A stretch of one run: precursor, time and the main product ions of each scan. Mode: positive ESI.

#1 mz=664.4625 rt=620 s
strong (>30%): 89.060 133.086 277.216
medium (5-30%): 87.044 121.065 131.070 147.080 165.091 177.112 209.117 233.191 278.219 447.347 647.438 648.441 664.461
weak (<5%): 90.063 134.089 163.112 167.108 175.096 184.074 191.107 193.123 221.138 234.193 321.241 535.311

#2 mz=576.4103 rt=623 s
strong (>30%): 89.060 133.086 233.190 277.216
medium (5-30%): 87.044 121.065 147.081 165.091 177.113 209.117 221.138 278.219 321.243 447.260 559.387 560.389 576.411
weak (<5%): 90.063 91.054 93.070 131.070 134.089 163.112 234.193 235.133 359.206 447.346 448.262

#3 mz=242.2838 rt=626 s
strong (>30%): 242.284
medium (5-30%): 85.101
weak (<5%): 86.105 184.889

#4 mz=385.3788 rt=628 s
strong (>30%): 324.326 325.329
medium (5-30%): 385.379
weak (<5%): 85.101 95.085 109.101 283.264 297.278 313.120 313.180

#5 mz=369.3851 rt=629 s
strong (>30%): 324.326 325.329 369.385
weak (<5%): 83.086 86.097 95.086 97.101 109.101 329.206

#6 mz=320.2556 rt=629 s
strong (>30%): 184.889 320.256
weak (<5%): 81.070 95.086 109.101 119.086 121.101 123.117 185.890 252.876 257.225 303.232

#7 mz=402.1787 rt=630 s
strong (>30%): 320.256
medium (5-30%): 129.988 283.264 321.147 321.259
weak (<5%): 81.070 88.075 90.977 95.086 107.086 121.101 133.064 135.117 147.118 201.078 290.901 291.009 306.061 322.261 335.125 340.359 361.198 384.202 402.177

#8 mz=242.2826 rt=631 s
strong (>30%): 242.284
medium (5-30%): 85.101
weak (<5%): 86.105 106.951

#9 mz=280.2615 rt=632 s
strong (>30%): 81.070 83.086 95.086 97.101 109.101 123.117 133.101 149.023 150.027 245.226 263.237 280.263
medium (5-30%): 91.054 93.070 97.065 100.076 105.070 107.086 114.092 119.085 121.101 135.117 137.132 147.117 161.133 163.148 246.230 264.241

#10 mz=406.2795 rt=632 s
strong (>30%): 129.018 185.081 259.154
medium (5-30%): 130.022 157.013 186.084 260.157
weak (<5%): 111.008 139.003 203.092 213.076 289.102 290.105 361.222

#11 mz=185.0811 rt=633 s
strong (>30%): 117.980 129.018
medium (5-30%): 114.956 115.964 116.972 121.966 130.022 132.967 161.970
weak (<5%): 75.946 81.070 83.086 87.008 92.948 98.097 98.961 101.071 102.956 111.008 118.983 120.965 123.117 127.086 133.975 139.987 140.995 143.959 143.982

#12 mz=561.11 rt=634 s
strong (>30%): 357.147
medium (5-30%): 358.151 425.135 426.138
weak (<5%): 90.977 375.158

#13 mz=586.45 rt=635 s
strong (>30%): 89.060 133.086
medium (5-30%): 85.101 87.044 97.101 117.091 177.112 184.889 519.048
weak (<5%): 83.086 90.063 91.926 99.117 101.060 131.070 134.089 155.180 221.139 243.233 287.258 288.261 315.191 357.147 415.254 447.348 520.047 569.428 570.432

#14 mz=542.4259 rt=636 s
strong (>30%): 89.060 133.086
medium (5-30%): 85.101 87.044 117.091 177.112 371.228 525.401
weak (<5%): 86.105 90.063 97.101 99.117 107.070 131.070 134.089 155.179 181.122 221.140 239.149 243.231 283.176 287.259 327.202 357.147 447.348 526.399 542.431

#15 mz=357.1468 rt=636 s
strong (>30%): 357.148
weak (<5%): 88.076 95.086 106.086 109.101 339.230 340.359

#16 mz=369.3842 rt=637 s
strong (>30%): 324.326 325.329 369.384
medium (5-30%): 165.091
weak (<5%): 81.069 83.085 85.101 86.097 95.086 109.101 121.065 123.116 227.127 241.143

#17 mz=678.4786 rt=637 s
strong (>30%): 89.060 133.086 291.231
medium (5-30%): 85.101 87.044 121.065 131.070 147.081 149.096 165.091 177.112 247.206 292.235 335.258
weak (<5%): 90.063 134.089 135.080 163.111 175.097 184.073 191.106 209.117 248.209 273.222 357.148 447.347 661.450 678.487

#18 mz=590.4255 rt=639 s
strong (>30%): 89.060 133.086 291.231
medium (5-30%): 85.101 87.044 121.065 131.070 147.080 149.096 165.091 177.112 209.117 247.206 292.235 335.257 447.259 573.400 574.403
weak (<5%): 90.063 134.089 135.080 163.112 175.096 191.106 248.209 273.222 447.347 590.431

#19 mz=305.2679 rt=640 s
strong (>30%): 89.060 151.097
medium (5-30%): 85.101 107.071 133.086
weak (<5%): 83.086 90.063 90.977 91.054 97.101 99.117 152.100

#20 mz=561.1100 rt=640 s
strong (>30%): 357.147
medium (5-30%): 358.151 425.134 426.137
weak (<5%): 89.060 90.977 133.086 398.176 493.122 561.111

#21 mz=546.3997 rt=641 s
strong (>30%): 89.060 121.065 133.086 291.232
medium (5-30%): 85.101 87.044 134.089 147.080 149.096 165.091 177.112 209.117 247.206 248.209 292.235 335.258 403.233 404.236 529.373 530.378
weak (<5%): 90.063 93.070 122.068 135.080 163.112 191.107 315.181 447.347

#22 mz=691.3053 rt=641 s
strong (>30%): 357.147
medium (5-30%): 358.151 691.306
weak (<5%): 158.964 216.922 226.952

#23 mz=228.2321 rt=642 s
strong (>30%): 228.232
medium (5-30%): 88.076 102.091
weak (<5%): 83.086 85.101 89.079 97.101 100.076 116.107 130.123 144.138

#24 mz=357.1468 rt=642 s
strong (>30%): 357.147
weak (<5%): 81.070 95.085 109.101 339.230 340.357

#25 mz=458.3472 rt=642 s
strong (>30%): 89.060 121.065 133.086 165.091 315.180
medium (5-30%): 85.101 93.070 122.068 134.089 147.081 149.096 166.095 177.112 209.117 227.128 247.206 291.232 292.235 316.184 371.183 378.298 423.201 441.322 442.325 447.347
weak (<5%): 87.044 130.159 271.155

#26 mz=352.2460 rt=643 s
strong (>30%): 81.019 194.115
medium (5-30%): 80.948 90.977 94.026 108.042 121.065 136.073 150.089 158.964 165.113 180.100 192.100 195.119 210.110 230.140
weak (<5%): 81.070 82.022 85.101 95.086 109.101 122.058 124.087 164.105 165.091 166.116 216.923 311.196

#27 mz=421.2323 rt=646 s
strong (>30%): 129.018 146.982 185.081 321.144 421.233
medium (5-30%): 80.948 81.019 89.060 90.977 130.022 139.003 157.013 158.017 158.964 186.084 203.044 216.923 217.035 221.055 226.952 260.157
weak (<5%): 131.023 140.006 194.115 195.121 218.038 259.154 322.147

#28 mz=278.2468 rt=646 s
strong (>30%): 81.070 93.070 95.086 109.101 121.101 123.117 149.024 243.211 261.221 278.248
medium (5-30%): 79.054 83.086 107.086 119.085 131.086 135.117 137.132 145.101 147.117 149.133 159.117 161.133 163.148 173.133 177.163 187.148 244.213 262.224

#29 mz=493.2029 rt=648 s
strong (>30%): 357.147 425.215 426.218
medium (5-30%): 358.151 365.194
weak (<5%): 89.060 133.086 281.135 366.196 425.126

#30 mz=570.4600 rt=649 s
strong (>30%): 89.060 133.086
medium (5-30%): 85.101 87.044 117.091 177.112 221.138 371.228 553.429
weak (<5%): 83.086 90.063 90.977 97.101 99.117 111.117 113.133 131.070 134.090 162.998 230.986 239.149 271.264 283.175 298.971 315.290 447.348 554.438 570.462

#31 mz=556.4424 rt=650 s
strong (>30%): 89.060 133.086
medium (5-30%): 85.101 87.044 117.091 177.112 257.248 539.415
weak (<5%): 83.086 90.063 90.977 97.101 99.117 111.117 113.133 131.070 134.089 158.965 169.196 213.222 216.923 221.139 226.952 283.175 301.273 371.228 447.347 540.418

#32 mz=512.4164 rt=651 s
strong (>30%): 89.060 133.086
medium (5-30%): 85.101 177.112 257.247 327.201 495.389
weak (<5%): 83.086 87.044 90.063 97.101 99.117 107.071 111.117 117.091 131.070 134.089 169.195 178.116 213.221 221.139 239.149 256.263 283.176 301.273 328.204 447.347 496.393

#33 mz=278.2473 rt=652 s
strong (>30%): 81.070 93.070 95.086 109.101 121.101 135.117 243.211 261.221 278.248
medium (5-30%): 79.054 83.086 107.086 119.086 123.117 131.086 133.101 137.132 145.101 147.117 149.133 159.117 161.133 163.148 173.132 177.164 187.148 244.214 262.225

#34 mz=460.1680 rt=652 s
strong (>30%): 318.240 332.256
medium (5-30%): 119.086 310.273 319.244 333.259
weak (<5%): 81.070 90.977 93.070 95.086 99.081 107.086 109.101 120.089 124.112 129.988 135.080 180.100 184.889 208.131 278.246 311.276 460.173

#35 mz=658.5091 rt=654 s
strong (>30%): 89.060 133.086
medium (5-30%): 85.101 87.044 177.112
weak (<5%): 97.101 111.117 113.132 117.091 128.043 134.089 183.211 217.788 234.929 239.150 259.223 271.263 283.174 283.262 357.147 371.159 447.345 590.286 641.490

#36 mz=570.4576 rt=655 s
strong (>30%): 89.060 133.086
medium (5-30%): 85.101 87.044 117.091 134.089 177.112 371.228 553.431
weak (<5%): 83.086 86.105 90.063 97.101 99.117 111.117 113.132 131.070 178.115 183.211 221.138 239.149 283.175 315.290 327.201 372.233 447.348 554.437 570.459

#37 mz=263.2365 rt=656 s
strong (>30%): 81.070 95.086 109.101 245.226 263.237
medium (5-30%): 79.055 83.086 91.054 93.070 96.089 97.101 99.080 105.070 107.086 119.086 121.101 123.117 133.101 135.117 137.132 147.117 149.133 151.148 161.133 163.148 165.164 175.148 246.230

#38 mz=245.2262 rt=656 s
strong (>30%): 245.227
medium (5-30%): 79.055 81.070 91.054 93.070 95.086 105.070 107.086 109.101 119.086 121.101 123.117 133.101 135.117 147.117 149.133 161.133 162.907 163.149 175.148 189.164
weak (<5%): 83.086 122.105 134.104 148.120 162.136 177.164 203.180

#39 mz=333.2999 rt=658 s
strong (>30%): 85.101 89.060 151.097
medium (5-30%): 107.070 129.988 133.086
weak (<5%): 81.070 86.105 90.063 90.977 95.086 97.101 99.116 109.101 145.101 152.100 163.114 165.127 283.242

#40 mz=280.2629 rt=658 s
strong (>30%): 81.070 83.086 95.086 97.101 109.101 123.117 133.101 245.226 263.237 280.263
medium (5-30%): 93.070 100.076 107.085 114.091 119.085 121.101 128.107 135.117 137.132 147.117 149.132 161.133 163.148 165.164 175.148 179.179 246.230 264.240

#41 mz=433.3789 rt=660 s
strong (>30%): 154.123 171.149
medium (5-30%): 109.101 119.086 155.126 172.152
weak (<5%): 81.070 93.070 95.086 120.089 137.096 149.024 160.179 325.309 416.354 433.379

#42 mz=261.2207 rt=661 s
strong (>30%): 93.070 107.085 121.101 243.211 261.221
medium (5-30%): 79.055 81.070 83.086 95.086 99.080 105.070 119.085 131.085 133.101 135.117 145.101 147.117 149.023 149.133 159.117 161.132 163.148 173.133 177.164 187.148 244.214 248.759
weak (<5%): 109.102

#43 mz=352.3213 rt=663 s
strong (>30%): 81.070 95.086 109.101 193.101 335.294 336.297
medium (5-30%): 79.054 80.948 83.086 89.060 90.977 93.070 96.089 97.101 107.085 111.117 121.101 123.117 133.101 135.117 137.133 142.159 149.133 151.148 152.100 307.298 317.284 352.322

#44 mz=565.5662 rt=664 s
strong (>30%): 282.278 309.326 310.309
medium (5-30%): 281.295 283.282 299.305 311.313 327.337 328.339 565.567
weak (<5%): 90.977 158.965 226.951 300.308 357.145 547.549

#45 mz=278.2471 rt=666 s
strong (>30%): 81.070 93.070 95.086 109.101 121.101 123.117 135.117 243.211 261.221
medium (5-30%): 79.054 83.086 97.101 105.070 107.086 131.085 133.101 137.132 145.101 147.117 149.133 159.117 161.132 163.148 173.133 177.164 187.148 262.225 278.247

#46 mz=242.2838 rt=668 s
strong (>30%): 107.967 242.284
medium (5-30%): 85.101 90.977
weak (<5%): 86.105 86.121 100.112 106.950 175.034 201.076 238.226

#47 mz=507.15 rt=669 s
strong (>30%): 371.163 372.166
medium (5-30%): 130.078 196.996 236.991 265.122 439.151
weak (<5%): 81.070 89.060 90.977 93.070 133.086 196.095 210.976 218.980 220.124 237.995 266.126 273.027 283.133 297.148 372.212 399.180 440.152 447.132 475.127 476.132

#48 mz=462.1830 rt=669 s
strong (>30%): 320.256 334.271
medium (5-30%): 90.977 158.964 280.263 312.289 313.292 321.259 335.275
weak (<5%): 81.070 83.086 95.085 97.101 105.070 109.101 119.086 121.101 123.116 133.101 147.117 208.131 226.951 281.267 295.264 395.253 462.185

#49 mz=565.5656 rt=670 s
strong (>30%): 281.295 282.278 310.309
medium (5-30%): 90.977 158.964 226.952 283.282 299.305 300.308 309.326 311.313 327.336 328.340 565.566
weak (<5%): 294.937 371.162 547.551

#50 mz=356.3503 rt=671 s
strong (>30%): 83.086 95.086 97.101 321.315 338.341 339.345
medium (5-30%): 80.948 81.070 85.101 93.070 97.065 100.076 107.086 109.101 111.080 111.117 114.091 121.101 123.117 125.096 128.107 135.117 149.132 163.148 303.304 304.306 322.316 339.229

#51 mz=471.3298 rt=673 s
strong (>30%): 431.183 471.329
medium (5-30%): 243.072
weak (<5%): 90.976 100.076 108.078 156.138 210.092 244.080 367.238

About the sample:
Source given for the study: environmental samples
Mass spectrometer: Q Exactive
Preparation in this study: Seawater extracted on PPL solid-phase cartridges, eluted with methanol; LC-MS/MS in positive mode on a Q Exactive.
Study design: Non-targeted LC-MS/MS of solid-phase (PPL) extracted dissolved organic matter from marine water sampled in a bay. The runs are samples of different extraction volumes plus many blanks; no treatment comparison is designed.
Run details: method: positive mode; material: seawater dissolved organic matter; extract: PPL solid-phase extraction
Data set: Marine DOM Hawaii K-Bay Survey
